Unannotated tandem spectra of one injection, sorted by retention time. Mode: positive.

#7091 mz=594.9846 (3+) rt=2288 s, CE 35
mz,intensity
487.9571,7
524.2619,8
524.9398,6
543.1409,7
546.0944,3
551.6826,46
557.6701,100
583.5228,12
608.3847,5
655.5004,4
658.1593,8
713.5717,4
722.7652,11
736.4185,6
778.1732,16
779.1484,3
787.3890,21
814.3090,9
819.2178,5
827.2479,4
835.7681,14
837.5246,4

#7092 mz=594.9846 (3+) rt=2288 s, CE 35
mz,intensity
479.0177,6
515.4512,5
524.4148,6
543.3418,11
551.6540,66
552.5981,5
557.6550,100
558.5573,5
577.6403,6
583.5673,14
584.2108,8
608.4970,8
648.9507,6
658.1224,10
713.7302,9
722.6427,7
736.4570,7
766.6044,7
778.2200,16
779.1732,7
787.2267,31
788.1826,7
814.2601,10
819.3464,4
826.6583,6
835.7479,17
836.5162,6
837.5146,5

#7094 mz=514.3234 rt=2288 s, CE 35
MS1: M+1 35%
mz,intensity
199.0546,6
296.2212,4
298.1964,27
369.2241,14
379.3527,11
397.2673,100
478.2153,4
496.3238,8

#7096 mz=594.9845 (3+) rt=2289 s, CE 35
mz,intensity
473.9149,7
487.8411,4
524.4840,9
542.7191,5
551.6647,64
553.1746,3
557.6363,100
568.4678,5
583.2176,11
583.9344,5
608.5814,9
655.1490,4
658.2399,9
713.7818,7
714.7899,4
722.4226,6
723.1474,15
736.4564,9
766.6354,5
769.2888,4
775.6863,7
777.9229,13
778.5958,16
787.1871,29
809.4907,4
810.2546,4
826.6683,13
835.7415,28

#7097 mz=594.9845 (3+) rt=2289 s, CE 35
mz,intensity
473.9152,6
488.1899,10
524.4737,13
542.8943,8
543.7751,8
551.7192,82
557.6507,100
583.0958,15
583.8490,17
599.5711,6
608.6212,9
655.1685,7
658.1115,7
658.7964,6
713.5988,8
722.6484,16
736.4139,11
767.0471,9
778.1930,37
779.1020,9
787.0293,19
787.7469,29
810.7246,6
814.2215,10
826.5861,10
835.7298,28
836.6431,7
837.5223,8

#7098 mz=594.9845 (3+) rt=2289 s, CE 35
mz,intensity
467.9042,4
479.1728,4
488.1953,6
502.2324,3
524.5001,13
543.2858,7
551.6888,62
552.8125,4
557.6631,100
568.3129,5
572.0042,4
583.0472,13
583.8560,14
608.4344,6
649.1699,6
654.9839,5
658.1249,3
722.7766,7
736.4684,5
766.7993,4
778.2759,19
787.2641,25
788.2484,10
810.6102,5
813.9462,5
826.7695,7
835.8414,18
837.1084,8

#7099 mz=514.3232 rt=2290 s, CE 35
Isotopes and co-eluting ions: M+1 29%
mz,intensity
198.9710,8
296.1874,3
298.1417,28
316.1875,3
353.1959,3
369.3297,15
379.2565,11
397.2894,100
496.3677,12

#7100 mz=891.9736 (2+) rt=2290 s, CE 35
mz,intensity
655.1403,16
681.4287,14
697.4746,21
711.3854,32
712.0728,16
723.1091,19
766.4415,18
775.6486,61
801.0941,22
809.5423,14
810.3748,30
819.2242,100
835.7800,15
837.3110,21
838.2496,13
861.5834,13
874.2722,63
875.1724,21
883.1569,16
946.5203,18
974.7407,30
1047.5868,15
1176.9701,14
1194.7073,21
1215.6150,12
1308.7397,25
1421.7684,50
1422.6727,22

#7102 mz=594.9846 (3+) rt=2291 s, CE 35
mz,intensity
473.8322,6
479.0237,4
488.1263,4
524.4919,12
543.0314,7
543.7242,4
551.7003,65
557.7365,100
568.3688,5
583.2666,13
583.8851,11
608.4625,7
655.1046,4
658.0734,7
713.9953,6
722.5754,12
736.4937,9
769.3229,7
778.2549,23
779.1982,6
787.2413,27
788.0964,8
809.7205,6
814.1412,6
826.6589,7
835.5287,14
836.2820,13
837.4295,5

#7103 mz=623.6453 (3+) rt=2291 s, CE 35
mz,intensity
269.0939,10
450.8352,5
464.7874,11
485.2813,12
507.3194,5
521.4070,11
563.5081,8
603.6018,5
605.3946,9
611.2481,7
611.9260,45
683.9301,6
693.1129,41
700.3608,13
701.4704,6
736.4700,10
777.2526,5
791.9384,5
792.6546,6
801.0061,88
815.4869,8
828.6022,18
835.7610,18
844.5203,100
845.1541,10
928.5031,12
941.4473,8
1041.5051,17

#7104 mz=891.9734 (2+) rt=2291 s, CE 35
mz,intensity
654.9283,15
655.5618,23
697.7493,19
711.3408,26
712.2226,26
722.6660,21
766.8302,25
775.7607,68
801.3703,25
809.7809,26
810.7732,22
819.2401,100
820.1154,20
837.3361,37
838.4905,19
874.4561,48
875.2504,35
883.3179,61
946.0425,18
948.0359,18
974.5317,16
1047.6379,22
1085.6406,16
1194.5105,25
1308.6298,22
1421.8951,60
1422.7196,44
1423.8513,23

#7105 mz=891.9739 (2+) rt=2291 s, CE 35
mz,intensity
654.9526,33
697.4247,19
711.6830,50
722.4969,30
766.8343,39
775.4340,46
776.1332,19
800.9227,21
801.6979,24
809.5196,17
810.3015,33
819.2153,100
835.6927,30
837.4711,19
873.8722,38
874.8204,93
883.3104,30
946.7961,28
974.5078,22
1047.7466,18
1085.7091,15
1102.3473,22
1115.4447,16
1194.8279,29
1215.5374,23
1308.6858,26
1421.7108,62
1422.7438,41

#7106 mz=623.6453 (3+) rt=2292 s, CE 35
mz,intensity
269.1266,6
464.8780,10
485.1909,7
521.3878,11
557.5479,3
563.4026,8
584.9097,5
605.2565,5
608.5217,4
611.9713,41
614.2305,3
693.1377,43
700.3539,6
701.2949,4
736.7636,8
792.2684,5
801.1840,77
810.6561,5
815.4399,5
828.4402,12
829.5757,4
835.6553,17
844.6997,100
928.4761,8
929.5447,4
941.6104,5
1041.5839,14
1042.5471,3

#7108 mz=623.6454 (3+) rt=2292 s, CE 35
mz,intensity
269.1681,6
464.8632,13
471.3933,6
485.3378,8
521.1810,16
573.1380,5
585.1183,8
602.1616,7
602.9512,6
605.1971,11
606.2155,6
611.7918,20
613.6743,10
685.8815,5
693.0533,55
700.4324,16
732.0906,5
736.5241,16
792.1425,8
801.0143,74
801.7751,7
815.5181,8
828.4880,21
835.6984,22
844.5654,100
928.5676,13
941.5039,10
1041.4656,20

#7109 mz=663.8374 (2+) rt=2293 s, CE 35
mz,intensity
515.4967,28
518.3741,21
524.4836,47
532.4335,17
568.3466,29
575.1400,25
583.9669,50
589.0541,54
590.7424,15
598.1688,86
607.5557,46
623.5057,20
631.4453,14
646.6262,49
655.1716,100
681.4913,15
759.6078,24
772.9001,16
809.3974,27
818.3422,36
819.2166,19
858.4921,17
866.5914,22
891.1063,17
923.0933,27
946.4988,18
1047.5642,28
1194.6660,17

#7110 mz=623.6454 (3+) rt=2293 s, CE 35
mz,intensity
269.0875,6
464.7422,7
485.2378,8
521.4314,13
563.4778,6
585.0411,4
585.7938,4
600.8457,4
605.3629,4
611.9381,33
684.0776,4
693.0864,34
699.6835,5
700.3417,7
701.4161,5
736.5848,6
792.2568,9
801.1771,68
810.3143,5
828.4329,13
835.5052,11
836.1810,14
844.6863,100
923.5505,5
928.5090,9
941.4730,8
1041.6251,10
1848.5911,4

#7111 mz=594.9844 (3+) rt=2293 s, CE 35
mz,intensity
488.0218,7
501.8918,5
524.3445,11
543.1548,8
551.7434,60
552.6174,9
557.7247,100
568.2449,5
583.5182,17
584.2090,8
589.2051,5
608.3674,5
609.3245,4
658.0873,8
713.4786,6
714.1954,5
722.7037,8
736.5502,9
769.1662,5
775.9236,8
778.1995,23
779.1360,9
787.1760,35
788.0989,9
819.3217,4
826.8689,7
835.8732,13
836.7392,5

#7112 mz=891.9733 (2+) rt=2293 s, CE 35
mz,intensity
568.3844,29
654.9183,27
681.5529,27
711.6450,42
766.6942,59
775.4897,63
776.1175,29
792.3718,22
801.4270,49
810.1965,38
819.0062,97
819.6440,60
827.2441,24
835.7319,28
867.9126,22
873.3174,23
874.5245,62
875.3146,28
883.2792,42
946.5407,38
974.5327,26
1047.5669,29
1115.6605,34
1194.6259,31
1215.6455,29
1308.7194,42
1421.7661,100
1422.8097,57

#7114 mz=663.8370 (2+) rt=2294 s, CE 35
mz,intensity
515.4353,41
518.3245,31
524.4863,60
541.1188,26
568.3221,31
575.0598,23
575.8765,19
584.0524,95
588.8906,50
590.6760,20
597.8571,66
598.5266,42
607.3382,47
626.7277,17
631.2890,21
638.3292,16
646.2849,64
647.0242,31
655.1479,100
759.3534,44
809.5462,26
812.3517,20
818.3764,53
923.1544,23
946.5759,39
1047.5897,33
1194.5927,27
1195.7386,16

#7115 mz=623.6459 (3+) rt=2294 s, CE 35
mz,intensity
269.1056,8
450.8094,7
464.9673,15
467.3278,7
485.3260,21
521.2178,25
573.7818,13
585.2156,10
605.2621,7
612.0379,58
613.4914,9
647.4036,7
693.0097,65
700.1694,11
736.8550,12
777.1785,7
800.9488,91
810.7772,7
815.3660,9
828.3945,16
829.4832,7
835.6054,43
844.5156,100
845.1535,26
923.7226,8
928.4687,12
941.6052,15
1041.4991,20

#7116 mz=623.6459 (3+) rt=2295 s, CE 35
mz,intensity
451.0593,6
464.7070,6
465.4851,4
471.4957,5
485.1699,7
521.2523,11
557.7569,5
563.5110,7
585.3018,8
602.6325,5
605.2977,4
606.0070,5
612.0335,27
693.0825,41
700.3270,7
736.7323,8
773.4930,5
792.2853,7
800.9752,53
801.6136,22
815.6338,6
828.5557,8
835.6773,15
836.6475,4
844.7354,100
928.6448,8
941.4606,7
1041.5853,9

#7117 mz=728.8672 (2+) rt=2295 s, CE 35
mz,intensity
329.2589,6
442.2922,8
640.0954,5
655.1219,8
657.2828,15
662.6407,5
674.3990,6
684.3622,6
687.3911,100
700.1878,5
715.7914,5
753.4120,30
763.9099,5
770.4515,89
800.5396,31
812.9703,5
818.2715,5
821.2800,5
834.1110,5
847.1708,8
855.3527,5
873.5681,5
874.4099,11
878.2458,5
884.8442,5
1015.4692,46
1128.6003,5
1181.5631,8

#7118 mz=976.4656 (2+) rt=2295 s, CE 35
mz,intensity
704.8632,7
736.2751,8
759.6101,14
818.0669,8
826.5119,22
835.3594,22
836.4185,41
908.6420,31
911.2881,7
933.4883,8
949.5451,15
950.4665,38
958.1543,11
959.1429,10
1014.0095,7
1081.6528,8
1082.6085,12
1099.5748,100
1100.5844,13
1148.7413,8
1198.7468,13
1408.6486,23
1465.9583,14
1680.6798,7
1847.6544,10
1887.2062,7
1935.9425,10
1948.9738,8

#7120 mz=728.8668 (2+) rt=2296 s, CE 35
mz,intensity
442.2493,10
640.4711,4
655.2601,5
657.1520,22
687.3922,100
692.1507,5
699.9570,5
705.8373,4
709.7973,4
717.0862,4
717.9794,6
719.5368,5
753.2797,29
766.2718,4
770.4213,95
776.2465,6
778.5950,4
799.8573,5
800.4671,29
830.4136,4
831.5284,4
845.1617,7
867.3405,6
873.8974,6
904.6668,5
928.3404,6
1015.4819,51
1181.5757,8

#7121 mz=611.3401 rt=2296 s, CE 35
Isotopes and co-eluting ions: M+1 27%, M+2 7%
mz,intensity
286.1766,5
326.1651,3
393.0955,12
421.1746,26
439.3491,9
478.2102,100
496.2803,15
551.6296,5
578.6132,5
592.7914,18
593.4499,41

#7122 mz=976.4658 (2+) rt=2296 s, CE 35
mz,intensity
719.2480,7
733.6671,10
736.2247,14
737.3229,9
759.5002,11
818.3105,10
826.3967,13
826.9990,9
835.2680,19
836.4172,49
837.4590,9
853.6037,8
908.8030,34
932.7964,5
949.5761,5
950.4636,21
951.5898,11
959.0691,18
1099.5900,100
1100.7041,35
1198.7053,6
1234.4530,5
1408.7666,12
1409.8412,9
1465.8186,14
1466.9830,8
1922.2449,12
1949.4958,7

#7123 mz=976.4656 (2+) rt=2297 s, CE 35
mz,intensity
544.3113,4
707.5452,5
719.4040,4
733.5073,4
736.3127,11
759.4876,8
817.9008,5
826.5528,7
835.3297,19
836.3720,34
853.4966,4
908.7623,20
911.4282,4
932.7075,4
950.4538,16
958.7751,14
959.9514,6
985.5797,4
1042.0334,4
1081.7802,4
1082.6649,6
1099.5414,100
1100.6973,5
1102.5608,3
1198.5952,6
1408.8865,15
1465.8030,12
1909.8077,6

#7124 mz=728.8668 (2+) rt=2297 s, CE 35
mz,intensity
329.0861,8
442.1509,12
639.5052,4
640.3663,3
655.3629,6
657.3255,18
658.3572,4
680.0892,4
687.4147,100
688.4427,13
707.6784,3
719.4052,4
736.5573,3
752.3672,3
753.3764,29
754.3900,4
770.3973,91
771.4338,9
800.4294,32
801.5543,6
928.3174,4
1015.4858,52
1016.4260,9
1082.6367,4
1128.5625,4
1181.6083,6

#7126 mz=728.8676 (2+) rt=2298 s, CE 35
mz,intensity
329.1202,5
442.0732,8
640.3348,4
655.3734,6
657.2426,21
673.9036,5
675.6966,4
687.4341,100
700.8080,4
703.7325,6
708.5063,4
709.3952,4
710.5059,5
711.2540,6
712.2686,5
717.4772,4
753.4985,29
770.3253,78
779.6151,6
800.4794,36
826.1029,5
928.5029,5
984.3902,8
1008.9977,4
1015.4931,43
1082.6028,5
1128.5841,5
1181.5413,6

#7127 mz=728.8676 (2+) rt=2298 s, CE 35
mz,intensity
329.0330,6
442.1884,16
640.4116,5
657.3417,19
687.3674,100
688.5045,11
693.2268,3
702.5081,3
752.3133,5
753.3220,26
770.3912,75
771.5367,10
800.4409,28
801.5125,6
873.5612,4
1015.5004,38
1016.6118,7
1082.5061,4
1128.6499,4
1181.5439,7

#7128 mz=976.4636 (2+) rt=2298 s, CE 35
mz,intensity
705.0497,4
708.2510,7
719.3374,4
733.5808,6
736.4500,11
759.4918,9
818.3865,9
826.3773,16
835.3386,19
836.4083,34
853.2141,4
908.6591,17
931.5845,5
949.6692,7
950.4471,21
951.5649,4
958.3751,5
959.1336,10
1042.2347,7
1096.5925,4
1099.6483,100
1100.6652,5
1198.5946,8
1234.1870,6
1408.7238,14
1465.9153,8
1907.9534,5
1921.4202,17

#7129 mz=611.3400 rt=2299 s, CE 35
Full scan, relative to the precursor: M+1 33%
mz,intensity
286.2357,5
326.1561,5
393.1847,16
421.1944,30
439.2873,9
450.4301,5
478.2208,100
496.3537,18
505.3770,10
533.1189,5
533.9753,5
536.4347,4
551.4345,10
552.4030,4
578.6890,5
593.2437,59
595.1346,3

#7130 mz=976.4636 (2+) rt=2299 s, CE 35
mz,intensity
544.2834,6
705.2895,6
708.3101,4
733.5453,4
736.3832,13
737.2922,8
759.5208,11
818.5223,6
826.5561,10
827.1683,6
835.4174,24
836.4514,40
837.5196,12
908.8725,20
950.5197,22
958.8020,10
1081.6509,6
1082.5197,7
1099.6144,100
1100.7063,38
1198.6030,6
1199.6221,6
1233.9597,6
1408.7904,13
1409.8640,6
1465.9264,8
1466.8102,7
1866.0959,5

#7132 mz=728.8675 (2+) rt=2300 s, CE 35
mz,intensity
329.0372,7
442.2076,11
639.3304,5
655.4197,6
657.3004,20
687.3630,100
688.4805,7
707.6008,6
717.5268,3
752.6468,5
753.3987,23
770.3875,86
771.4244,7
800.4153,32
801.4057,4
928.4041,3
1015.4681,43
1016.4724,5
1082.5685,4
1128.5698,6
1181.5134,7
1309.7102,3

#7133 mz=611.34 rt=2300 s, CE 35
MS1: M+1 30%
mz,intensity
286.2814,5
393.0277,15
421.1003,32
439.2838,13
478.2643,100
496.2997,19
498.5674,3
505.6921,11
532.7108,3
533.8629,8
551.4214,6
575.1835,4
578.5869,10
588.4899,3
593.2850,62

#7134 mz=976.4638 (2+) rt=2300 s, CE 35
mz,intensity
544.3134,6
704.9422,6
733.5977,6
736.3358,11
737.3586,10
759.4684,9
818.6248,5
826.8021,14
835.3616,19
836.3914,38
837.3848,8
882.0327,5
883.6596,7
908.9034,17
933.5962,5
949.8204,8
950.5623,15
951.4902,9
958.8254,17
959.6267,7
1099.6047,100
1100.6035,32
1198.6503,9
1199.7175,6
1408.8009,17
1465.8344,14
1466.9194,6
1871.0931,13

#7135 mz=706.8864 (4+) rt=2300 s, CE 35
mz,intensity
624.3072,28
625.2363,4
634.2325,34
635.1072,6
646.2557,14
647.3664,6
648.0511,27
659.1816,4
662.8737,4
665.7427,71
666.6057,5
679.0475,4
688.6546,8
694.0179,8
694.7974,5
751.0432,20
795.3286,4
821.0799,28
863.7148,100
887.3494,85
1923.8513,4
1930.0009,4
1940.0775,7
1943.9962,15
1947.0631,7
1989.1394,8
1995.0465,8
1998.1703,8

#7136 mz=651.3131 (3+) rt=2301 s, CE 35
mz,intensity
416.2478,16
493.5082,48
544.3583,14
550.4105,100
551.1210,30
615.1763,12
633.3604,14
634.4011,17
639.8281,36
684.4411,13
695.9977,13
733.0422,18
733.8160,19
736.2441,12
737.7142,21
752.2031,19
769.1192,32
773.6987,13
774.6574,13
797.5773,12
819.0428,15
836.4767,46
840.9651,20
841.6078,15
853.4253,40
967.4485,28
1892.3074,16
1901.0538,18

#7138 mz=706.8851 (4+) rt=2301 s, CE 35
mz,intensity
575.3229,7
624.5491,9
634.7438,10
640.5240,3
646.7761,4
648.0114,33
661.3849,4
665.8735,74
694.5301,3
751.1818,33
811.9161,5
821.1420,32
863.8167,100
887.5605,99
1929.8684,9
1990.5289,24
1996.9656,7

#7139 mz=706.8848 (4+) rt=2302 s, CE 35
mz,intensity
575.3434,6
615.9964,5
624.2049,22
624.9928,5
634.2269,26
634.9490,6
641.1073,5
646.1944,10
647.9813,36
652.3703,3
661.1031,6
665.7690,95
666.7503,5
667.7308,4
673.7000,4
694.1724,7
694.9854,4
750.9422,48
811.7917,4
821.0161,34
863.6862,93
881.5222,4
887.4155,100
888.3600,3
1911.9232,5
1969.9680,8
1988.9425,44
1990.2467,5

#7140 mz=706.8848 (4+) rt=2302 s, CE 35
mz,intensity
598.1432,9
614.5659,14
624.1394,50
633.8683,20
634.4915,63
640.1011,15
646.1186,22
647.8050,38
652.2222,10
661.0314,8
662.4830,9
665.5795,74
688.8019,10
693.9855,17
694.9302,20
697.2611,7
750.8926,36
820.9423,38
863.6115,100
887.2679,60
898.0239,8
1024.5542,8
1938.7880,40
1959.9313,16
1978.4181,45
1983.2590,46
1994.9222,14
1996.6429,52

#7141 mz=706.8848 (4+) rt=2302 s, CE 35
mz,intensity
575.5135,5
648.1581,34
666.0032,89
669.5513,3
751.3074,32
811.9323,3
821.3002,18
863.8865,100
864.9927,6
881.7712,5
887.2028,19
887.8121,58
1879.3453,13
1894.6825,5
1930.5494,4
1935.8337,4
1962.3430,9
1975.2028,4
1983.2932,4
1986.8812,9
1990.7341,6
1991.7386,7
1995.8573,5

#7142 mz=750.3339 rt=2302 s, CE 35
mz,intensity
482.2429,9
498.3174,8
516.3018,7
592.7601,5
597.8446,7
603.0258,6
611.2197,56
629.3066,100
632.4046,8
654.7668,5
664.3547,9
669.1071,6
674.4945,5
675.5367,6
679.5317,15
685.0518,6
695.0932,14
706.6043,11
717.0451,16
718.0744,8
719.8209,9
721.2565,9
722.0927,12
725.1390,9
726.2894,8
732.4471,9
735.5786,5
738.0208,17

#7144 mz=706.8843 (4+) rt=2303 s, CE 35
mz,intensity
575.4491,7
624.5397,13
633.7759,5
634.4484,9
640.4835,6
643.5025,4
646.4006,5
648.0206,40
661.4033,4
665.7896,100
668.8698,4
750.9935,40
811.9390,9
820.4510,4
821.0879,31
863.7442,99
887.4238,95
888.4493,4
1903.2665,4
1941.8785,4
1950.6838,31
1955.5300,6
1958.2043,7
1963.6180,24
1969.1223,21
1970.0856,14
1971.4535,9
1979.5873,30

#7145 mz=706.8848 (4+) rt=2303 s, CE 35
mz,intensity
575.3550,4
615.8292,5
624.5215,9
634.5842,6
648.0966,26
661.4191,6
665.9141,86
694.4518,4
751.0891,34
812.0232,4
821.1409,33
863.8796,100
887.5432,65
889.0345,3
1870.2499,7
1898.0935,4
1924.8556,6
1965.8031,15
1966.4757,9
1971.3358,4
1976.4703,4
1994.3448,23
1995.6478,4
1998.2277,3

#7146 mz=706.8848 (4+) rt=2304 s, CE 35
mz,intensity
624.4370,40
634.1369,39
640.2948,7
646.2327,8
647.8598,42
665.6402,81
666.7537,9
679.8986,7
692.2796,8
694.3530,13
696.8644,7
750.8129,50
812.1654,7
820.9395,41
857.7638,8
863.5733,100
887.2302,78
977.4201,7
1025.4919,7
1886.9545,15
1936.7000,29
1958.9147,15
1975.7585,12
1979.5380,48
1983.1316,7
1984.2556,10
1984.9451,34
1998.2863,7

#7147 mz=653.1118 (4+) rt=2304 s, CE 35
mz,intensity
575.3879,4
594.2135,24
601.9625,3
606.6654,5
611.9661,58
615.1081,3
640.6937,4
642.4058,3
679.2610,28
704.7829,6
749.3802,21
792.0598,100
815.7167,98
816.4449,5
1945.6737,6
1966.7489,4
1970.4255,5
1978.2306,3
1988.0011,5
1994.9374,6

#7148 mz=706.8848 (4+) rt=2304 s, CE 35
mz,intensity
575.4731,7
625.0629,3
648.1622,29
649.2545,5
665.9335,100
668.8661,4
694.4788,3
751.1509,46
751.8646,7
811.9295,3
821.1339,27
821.8849,10
858.1245,4
863.7360,76
864.3729,32
887.2849,25
887.9185,68
1808.5746,4
1907.5126,7
1950.3446,3
1956.0526,18
1959.2765,4
1968.1951,14
1972.7400,3
1978.3419,6
1999.8298,4

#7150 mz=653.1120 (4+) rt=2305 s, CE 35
mz,intensity
562.0380,4
575.4360,4
594.2297,15
607.2267,4
612.0344,53
624.9506,3
640.9380,3
679.2467,23
749.3187,26
792.0219,86
792.9810,3
809.7075,3
815.7147,100
1931.3634,4
1942.5486,10
1949.3163,3
1993.8953,6

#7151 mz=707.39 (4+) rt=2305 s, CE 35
mz,intensity
575.4061,5
615.9813,3
634.5546,5
646.4669,4
648.0768,28
661.4144,4
665.8636,81
666.8382,5
697.8708,4
751.1365,36
757.5185,3
812.0436,5
821.1899,30
863.8364,91
864.7065,4
887.5525,100
1839.8917,3
1874.8888,4
1955.9026,5
1974.1825,13
1995.3595,25

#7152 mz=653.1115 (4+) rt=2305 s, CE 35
mz,intensity
562.2830,4
575.3966,8
594.1883,31
596.3141,3
601.5455,4
606.4338,6
611.9353,86
615.2944,4
639.8273,4
640.6459,8
679.2403,37
749.2462,31
760.4068,3
785.8327,4
791.9400,88
792.7068,3
809.6168,4
815.6066,100
828.9492,3
1827.3186,8
1877.9973,3
1913.0159,5
1915.1814,7
1929.3586,4
1946.7009,7
1978.3802,31
1984.0719,4

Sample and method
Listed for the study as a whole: food metagenome, blank sample
Acquired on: LTQ-FT (Thermo Fisher Scientific)
This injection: food: Pork hum; organism: food metagenome
Dataset: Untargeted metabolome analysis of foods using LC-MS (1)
